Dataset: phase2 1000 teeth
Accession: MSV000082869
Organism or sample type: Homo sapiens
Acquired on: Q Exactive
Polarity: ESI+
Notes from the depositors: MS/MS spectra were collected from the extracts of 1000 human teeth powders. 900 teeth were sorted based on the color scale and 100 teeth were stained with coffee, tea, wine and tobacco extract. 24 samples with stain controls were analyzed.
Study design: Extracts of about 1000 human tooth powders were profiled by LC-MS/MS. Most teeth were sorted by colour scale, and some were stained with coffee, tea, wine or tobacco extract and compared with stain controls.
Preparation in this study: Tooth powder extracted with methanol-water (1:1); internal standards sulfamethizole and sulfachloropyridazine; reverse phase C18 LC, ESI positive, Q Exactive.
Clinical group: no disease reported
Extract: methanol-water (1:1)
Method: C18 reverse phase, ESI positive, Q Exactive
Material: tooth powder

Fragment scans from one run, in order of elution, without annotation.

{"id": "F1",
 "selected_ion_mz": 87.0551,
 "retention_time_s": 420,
 "peaks": [[87.055, 100], [87.063, 29], [87.092, 16]]}

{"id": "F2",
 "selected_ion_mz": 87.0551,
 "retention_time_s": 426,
 "peaks": [[87.055, 100], [87.063, 27], [87.092, 14], [87.100, 2]]}

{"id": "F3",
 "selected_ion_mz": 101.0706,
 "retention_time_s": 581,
 "peaks": [[84.081, 29], [101.071, 100]]}

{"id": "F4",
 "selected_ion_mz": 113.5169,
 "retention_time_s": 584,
 "peaks": [[81.996, 22], [83.060, 3], [90.001, 8], [90.948, 3], [91.001, 100], [99.006, 3], [100.006, 4]]}

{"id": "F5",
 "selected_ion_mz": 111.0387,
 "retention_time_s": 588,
 "peaks": [[79.018, 9], [87.004, 20], [88.004, 100], [94.028, 4], [97.009, 52]]}

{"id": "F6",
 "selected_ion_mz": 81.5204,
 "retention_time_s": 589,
 "peaks": [[79.018, 100], [79.054, 44]]}

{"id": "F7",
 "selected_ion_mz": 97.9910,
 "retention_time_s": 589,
 "peaks": [[77.999, 11], [86.006, 5], [87.004, 100], [90.947, 27], [96.009, 7]]}

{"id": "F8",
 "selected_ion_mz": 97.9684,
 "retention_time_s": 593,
 "peaks": [[77.999, 9], [86.006, 11], [87.004, 100], [90.947, 33], [96.009, 9]]}

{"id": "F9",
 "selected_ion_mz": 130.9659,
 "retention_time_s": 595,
 "peaks": [[77.999, 12], [87.004, 100], [88.004, 7], [96.009, 6], [99.013, 3], [107.950, 5], [113.963, 70], [125.961, 7]]}

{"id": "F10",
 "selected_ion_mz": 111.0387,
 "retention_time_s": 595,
 "peaks": [[79.018, 14], [87.004, 27], [88.004, 100], [94.028, 4], [97.009, 51]]}
